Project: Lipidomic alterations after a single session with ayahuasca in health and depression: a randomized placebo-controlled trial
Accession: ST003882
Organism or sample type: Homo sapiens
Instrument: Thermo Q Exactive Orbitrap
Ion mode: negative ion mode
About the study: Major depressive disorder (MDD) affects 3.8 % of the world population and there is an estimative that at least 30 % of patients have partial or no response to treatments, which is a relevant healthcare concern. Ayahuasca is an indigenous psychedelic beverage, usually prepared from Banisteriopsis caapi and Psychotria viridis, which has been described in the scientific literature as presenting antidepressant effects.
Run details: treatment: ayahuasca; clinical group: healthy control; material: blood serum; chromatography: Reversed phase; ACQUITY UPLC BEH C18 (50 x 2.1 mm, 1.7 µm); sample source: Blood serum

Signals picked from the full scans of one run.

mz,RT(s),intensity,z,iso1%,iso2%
212.002,45,2.3e5,-,-,-
140.986,45,2.1e5,-,-,-
318.832,45,2.0e5,-,-,-
161.046,45,1.9e5,-,-,-
281.974,45,1.7e5,-,-,-
208.924,45,1.7e5,-,-,-
133.992,45,1.5e5,-,-,-
194.955,45,1.3e5,-,-,-
144.962,45,1.2e5,-,-,-
163.025,45,9.0e4,-,-,-
562.997,45,9.0e4,-,-,-
177.040,45,8.5e4,-,-,-
283.971,45,7.5e4,-,-,-
173.829,45,7.4e4,-,-,-
156.916,46,4.4e5,-,-,-
192.958,46,4.2e5,-,-,-
189.041,46,4.2e5,-,-,-
216.909,46,4.1e5,-,-,-
294.815,46,4.0e5,-,-,-
270.798,46,3.0e5,-,-,-
259.028,46,2.9e5,-,-,-
181.000,46,2.9e5,-,-,-
243.087,46,2.8e5,-,-,-
173.045,46,2.7e5,-,-,-
437.145,46,2.6e5,-,-,-
260.873,46,2.4e5,-,-,-
115.004,46,2.4e5,-,-,-
147.030,46,2.3e5,-,-,-
212.877,46,1.9e5,-,-,-
245.049,46,1.9e5,-,-,-
191.020,46,1.7e5,-,-,-
273.098,46,1.6e5,-,-,-
214.874,46,1.6e5,-,-,-
251.981,46,1.5e5,-,-,-
296.812,46,1.5e5,-,-,-
567.208,46,1.5e5,-,-,-
194.927,46,1.4e5,-,-,-
175.061,46,1.4e5,-,-,-
410.732,46,1.3e5,-,-,-
468.691,46,1.2e5,-,-,-
159.030,46,1.2e5,-,-,-
229.072,46,1.2e5,-,-,-
175.025,46,1.2e5,-,-,-
219.087,46,1.1e5,-,-,-
229.144,46,1.1e5,-,-,-
215.056,46,1.1e5,-,-,-
168.914,46,1.1e5,-,-,-
255.124,46,1.1e5,-,-,-
357.008,46,9.8e4,-,-,-
183.016,46,9.7e4,-,-,-
434.749,46,9.7e4,-,-,-
274.868,46,9.1e4,-,-,-
503.030,46,9.0e4,-,-,-
436.746,46,9.0e4,-,-,-
412.980,46,8.4e4,-,-,-
195.811,46,7.5e4,-,-,-
285.134,46,7.4e4,-,-,-
259.155,46,7.2e4,-,-,-
331.176,46,7.1e4,-,-,-
387.166,46,7.0e4,-,-,-
221.067,46,6.9e4,-,-,-
389.182,46,6.9e4,-,-,-
201.113,46,4.7e5,-,-,-
131.035,46,4.4e5,-,-,-
239.092,46,4.4e5,-,-,-
176.901,46,4.2e5,-,-,-
245.103,46,4.1e5,-,-,-
150.887,46,3.5e5,-,-,-
165.019,46,3.5e5,-,-,-
292.818,46,3.3e5,-,-,-
152.884,46,3.3e5,-,-,-
167.837,46,3.2e5,-,-,-
136.863,46,3.2e5,-,-,-
132.954,46,3.1e5,-,-,-
266.804,46,2.8e5,-,-,-
201.077,46,2.3e5,-,-,-
227.092,46,1.9e5,-,-,-
352.773,46,1.9e5,-,-,-
350.777,46,1.8e5,-,-,-
202.997,46,1.8e5,-,-,-
257.103,46,1.8e5,-,-,-
199.061,46,1.7e5,-,-,-
231.033,46,1.7e5,-,-,-
203.093,46,1.5e5,-,-,-
178.898,46,1.5e5,-,-,-
229.108,46,1.4e5,-,-,-
376.790,46,1.4e5,-,-,-
259.119,46,1.4e5,-,-,-
273.134,46,1.4e5,-,-,-
326.759,46,1.4e5,-,-,-
243.160,46,1.3e5,-,-,-
203.056,46,1.3e5,-,-,-
217.072,46,1.3e5,-,-,-
526.649,46,1.2e5,-,-,-
384.718,46,1.2e5,-,-,-
354.770,46,1.2e5,-,-,-
412.729,46,1.1e5,-,-,-
378.787,46,1.1e5,-,-,-
272.795,46,1.0e5,-,-,-
241.072,46,1.0e5,-,-,-
328.756,46,1.0e5,-,-,-
323.021,46,1.0e5,-,-,-
261.098,46,9.7e4,-,-,-
289.129,46,9.3e4,-,-,-
245.066,46,9.3e4,-,-,-
160.842,46,9.3e4,-,-,-
225.113,46,8.9e4,-,-,-
586.604,46,8.4e4,-,-,-
303.145,46,8.3e4,-,-,-
219.051,46,7.2e4,-,-,-
274.897,46,7.2e4,-,-,-
333.155,46,7.1e4,-,-,-
256.919,47,3.9e5,-,-,-
315.145,47,3.5e5,-,-,-
182.032,47,2.5e5,-,-,-
231.087,47,2.4e5,-,-,-
173.082,47,2.2e5,-,-,-
445.208,47,2.1e5,-,-,-
181.051,47,2.0e5,-,-,-
351.121,47,1.8e5,-,-,-
369.174,47,1.6e5,-,-,-
258.916,47,1.6e5,-,-,-
575.270,47,1.5e5,-,-,-
198.975,47,1.5e5,-,-,-
287.114,47,1.3e5,-,-,-
217.108,47,1.3e5,-,-,-
301.129,47,1.2e5,-,-,-
213.077,47,1.2e5,-,-,-
259.082,47,1.2e5,-,-,-
127.076,47,9.8e4,-,-,-
443.243,47,8.8e4,-,-,-
408.735,47,7.1e4,-,-,-
371.170,47,7.0e4,-,-,-
290.906,48,4.5e5,-,-,-
348.875,48,4.5e5,-,-,-
424.856,48,3.4e5,-,-,-
171.066,48,3.1e5,-,-,-
336.894,48,3.0e5,-,-,-
412.873,48,2.6e5,-,-,-
269.901,48,2.5e5,-,-,-
230.917,48,1.8e5,-,-,-
372.886,48,1.2e5,-,-,-
290.883,48,1.2e5,-,-,-
225.149,48,7.4e4,-,-,-
167.071,48,7.3e4,-,-,-
282.948,49,2.5e5,-,-,-
117.019,49,2.4e5,-,-,-
380.033,49,2.2e5,-,-,-
251.999,49,2.1e5,-,-,-
267.124,49,1.7e5,-,-,-
141.063,49,1.7e5,-,-,-
140.913,49,1.7e5,-,-,-
406.936,49,1.4e5,-,-,-
145.087,49,9.3e4,-,-,-
345.155,49,8.2e4,-,-,-
141.011,49,4.2e5,-,-,-
185.082,49,3.1e5,-,-,-
142.910,49,1.4e5,-,-,-
137.036,49,9.9e4,-,-,-
467.313,49,9.5e4,-,-,-
291.008,50,1.8e5,-,-,-
159.103,50,1.4e5,-,-,-
209.082,50,1.0e5,-,-,-
146.046,51,2.8e5,-,-,-
117.056,51,2.2e5,-,-,-
140.972,51,2.1e5,-,-,-
131.071,51,1.6e5,-,-,-
181.009,51,1.3e5,-,-,-
149.061,51,1.3e5,-,-,-
254.906,51,1.0e5,-,-,-
246.994,51,9.5e4,-,-,-
209.969,52,3.9e5,-,-,-
311.140,52,3.6e5,1,30,-
146.960,52,1.5e5,-,-,-
190.895,52,1.2e5,-,-,-
500.916,52,1.1e5,-,-,-
263.013,52,9.4e4,-,-,-
311.223,52,7.3e4,-,-,-
144.028,52,2.0e5,-,-,-
309.171,52,1.6e5,-,-,-
163.076,52,1.3e5,-,-,-
248.080,52,1.1e5,-,-,-
242.176,53,3.7e5,-,-,-
209.004,53,1.8e5,-,-,-
449.150,53,1.7e5,-,-,-
378.153,53,1.5e5,-,-,-
373.010,53,1.1e5,-,-,-
103.040,53,1.0e5,-,-,-
165.092,53,9.0e4,-,-,-
249.150,53,7.9e4,-,-,-
447.134,53,7.4e4,-,-,-
375.179,54,4.6e5,1,21,-
236.105,54,4.2e5,-,-,-
146.983,54,3.1e5,-,-,-
262.989,54,2.1e5,-,-,-
224.023,54,1.9e5,-,-,-
418.967,54,1.7e5,-,-,-
478.934,54,1.7e5,-,-,-
201.038,54,1.4e5,-,-,-
220.146,54,1.1e5,-,-,-
351.134,54,1.1e5,-,-,-
230.028,54,1.0e5,-,-,-
416.884,54,7.9e4,-,-,-
315.181,54,7.8e4,-,-,-
377.004,54,7.6e4,-,-,-
176.984,54,6.9e4,-,-,-
239.129,54,4.6e5,-,-,-
221.155,54,1.8e5,-,-,-
195.139,54,1.3e5,-,-,-
469.029,54,1.2e5,-,-,-
440.949,54,1.1e5,-,-,-
345.015,54,9.9e4,-,-,-
125.900,54,8.3e4,-,-,-
253.031,54,7.9e4,-,-,-
131.061,54,7.8e4,-,-,-
376.101,55,1.0e5,-,-,-
275.971,55,8.1e4,-,-,-
283.191,55,8.1e4,-,-,-
253.144,55,7.6e4,-,-,-
340.967,55,7.0e4,-,-,-
340.125,56,2.5e5,-,-,-
400.146,56,2.3e5,-,-,-
172.950,56,9.1e4,-,-,-
327.254,56,7.4e4,-,-,-
279.039,57,2.3e5,-,-,-
149.045,57,1.8e5,-,-,-
306.058,57,1.5e5,-,-,-
654.808,57,1.0e5,-,-,-
298.990,57,9.3e4,-,-,-
281.036,57,8.6e4,-,-,-
261.059,57,7.2e4,-,-,-
125.024,57,6.8e4,-,-,-
101.024,57,4.2e5,-,-,-
199.038,57,3.4e5,-,-,-
243.062,57,2.3e5,-,-,-
131.035,57,2.2e5,-,-,-
306.027,57,1.7e5,-,-,-
163.061,57,1.6e5,-,-,-
556.857,57,1.5e5,-,-,-
496.890,57,1.5e5,-,-,-
321.080,57,1.4e5,-,-,-
225.062,57,1.0e5,-,-,-
293.049,57,1.0e5,-,-,-
209.067,57,9.1e4,-,-,-
331.176,57,7.6e4,-,-,-
398.927,57,7.6e4,-,-,-
199.053,57,7.4e4,-,-,-
265.148,58,3.8e5,-,-,-
358.945,58,2.8e5,-,-,-
141.061,58,2.1e5,-,-,-
263.018,58,1.4e5,-,-,-
201.035,58,1.2e5,-,-,-
597.255,58,1.1e5,-,-,-
257.052,58,8.5e4,-,-,-
267.074,58,8.2e4,-,-,-
277.181,59,1.7e5,-,-,-
221.067,59,1.4e5,-,-,-
169.123,59,1.3e5,-,-,-
208.985,59,1.2e5,-,-,-
195.087,59,8.9e4,-,-,-
168.999,59,7.4e4,-,-,-
116.080,59,6.8e4,-,-,-
135.031,60,3.4e5,-,-,-
467.192,60,2.3e5,-,-,-
332.884,60,1.2e5,-,-,-
407.171,60,1.2e5,-,-,-
173.093,60,7.6e4,-,-,-
181.072,60,2.4e5,-,-,-
217.048,60,2.3e5,-,-,-
474.854,60,2.0e5,1,35,-
236.992,60,8.1e4,-,-,-
494.828,60,7.6e4,-,-,-
666.059,60,7.5e4,-,-,-
151.040,61,4.1e5,-,-,-
136.017,61,1.5e5,-,-,-
433.208,61,1.2e5,-,-,-
388.029,61,7.0e4,-,-,-
375.180,62,1.0e5,-,-,-
309.174,62,9.3e4,-,-,-
375.166,62,8.0e4,-,-,-
431.228,62,8.0e4,-,-,-
283.119,62,7.5e4,-,-,-
463.012,62,7.4e4,-,-,-
277.108,63,4.5e5,-,-,-
411.158,63,3.9e5,-,-,-
438.177,63,3.0e5,-,-,-
357.156,63,2.7e5,-,-,-
140.972,63,2.1e5,-,-,-
396.876,63,1.3e5,-,-,-
219.045,63,9.0e4,-,-,-
300.912,63,8.7e4,-,-,-
413.155,63,8.4e4,-,-,-
468.308,63,8.0e4,-,-,-
128.005,63,7.7e4,-,-,-
213.056,63,7.6e4,-,-,-
146.918,63,7.1e4,-,-,-
313.129,63,7.1e4,-,-,-
333.111,63,2.5e5,-,-,-
487.305,63,1.9e5,-,-,-
262.070,63,1.5e5,-,-,-
335.108,63,1.1e5,-,-,-
183.033,63,8.5e4,-,-,-
300.009,63,8.1e4,-,-,-
375.202,63,7.7e4,-,-,-
333.207,63,7.6e4,-,-,-
357.974,63,7.4e4,-,-,-
146.025,64,3.0e5,-,-,-
514.325,64,2.3e5,-,-,-
144.028,64,2.1e5,-,-,-
112.052,64,1.3e5,-,-,-
146.960,64,1.1e5,-,-,-
265.044,64,9.4e4,-,-,-
396.146,64,8.9e4,-,-,-
146.971,64,8.5e4,-,-,-
434.861,65,3.9e5,-,-,-
477.213,65,1.5e5,-,-,-
534.820,65,1.1e5,-,-,-
176.984,65,9.2e4,-,-,-
424.198,65,7.1e4,-,-,-
297.008,66,1.3e5,-,-,-
365.889,66,7.5e4,-,-,-
353.200,66,7.0e4,-,-,-
165.041,66,1.3e5,-,-,-
393.171,66,7.5e4,-,-,-
285.086,67,1.8e5,-,-,-
158.061,67,1.2e5,-,-,-
144.028,68,1.8e5,-,-,-
172.965,68,7.9e4,-,-,-
249.049,68,7.9e4,-,-,-
391.286,68,6.9e4,-,-,-
470.279,68,6.9e4,-,-,-
198.075,68,2.2e5,-,-,-
246.075,68,2.0e5,-,-,-
356.976,68,1.4e5,-,-,-
215.065,68,9.1e4,-,-,-
293.945,68,8.2e4,-,-,-
474.908,68,8.2e4,-,-,-
278.001,69,2.7e5,-,-,-
150.002,69,2.6e5,-,-,-
314.873,70,1.2e5,-,-,-
311.223,70,8.1e4,-,-,-
139.023,70,6.9e4,-,-,-
170.043,71,1.8e5,-,-,-
271.228,71,9.7e4,-,-,-
334.993,71,9.6e4,-,-,-
147.045,71,7.8e4,-,-,-
537.346,71,7.7e4,-,-,-
293.212,71,1.6e5,-,-,-
196.059,71,1.6e5,-,-,-
295.228,71,1.3e5,-,-,-
114.056,72,3.8e5,-,-,-
230.039,72,3.5e5,-,-,-
197.155,72,2.2e5,-,-,-
141.012,73,4.0e5,-,-,-
274.972,73,3.8e5,-,-,-
315.927,73,3.2e5,-,-,-
407.187,73,9.4e4,-,-,-
203.020,74,1.5e5,-,-,-
410.162,74,1.1e5,-,-,-
301.129,74,7.2e4,-,-,-
448.846,74,7.1e4,-,-,-
147.013,74,6.8e4,-,-,-
469.029,74,6.8e4,-,-,-
127.051,74,8.7e4,-,-,-
290.883,74,8.3e4,-,-,-
445.187,75,4.6e5,1,27,-
227.065,75,2.2e5,-,-,-
146.960,75,1.5e5,-,-,-
456.843,75,8.3e4,-,-,-
316.924,76,1.3e5,-,-,-
189.013,76,1.1e5,-,-,-
131.061,76,8.9e4,-,-,-
128.035,77,8.2e4,-,-,-
433.955,77,1.1e5,-,-,-
271.119,77,9.3e4,-,-,-
223.170,78,2.0e5,-,-,-
755.072,78,1.6e5,1,57,-
758.047,79,3.8e5,1,37,22
192.959,79,7.0e4,-,-,-
307.993,80,1.7e5,-,-,-
172.950,80,8.9e4,-,-,-
301.166,80,6.9e4,-,-,-
374.949,80,7.1e4,-,-,-
147.013,81,7.3e4,-,-,-
434.941,82,8.5e4,-,-,-
223.029,82,7.1e4,-,-,-
494.908,82,7.0e4,-,-,-
412.905,82,2.0e5,-,-,-
146.972,82,1.4e5,-,-,-
424.177,82,8.3e4,-,-,-
330.902,83,1.9e5,-,-,-
238.994,83,1.8e5,-,-,-
352.949,83,1.3e5,-,-,-
408.879,83,1.2e5,-,-,-
203.029,83,8.8e4,-,-,-
141.062,84,1.8e5,-,-,-
234.976,84,1.2e5,-,-,-
162.940,84,1.1e5,-,-,-
142.975,85,1.3e5,-,-,-
352.938,85,1.3e5,-,-,-
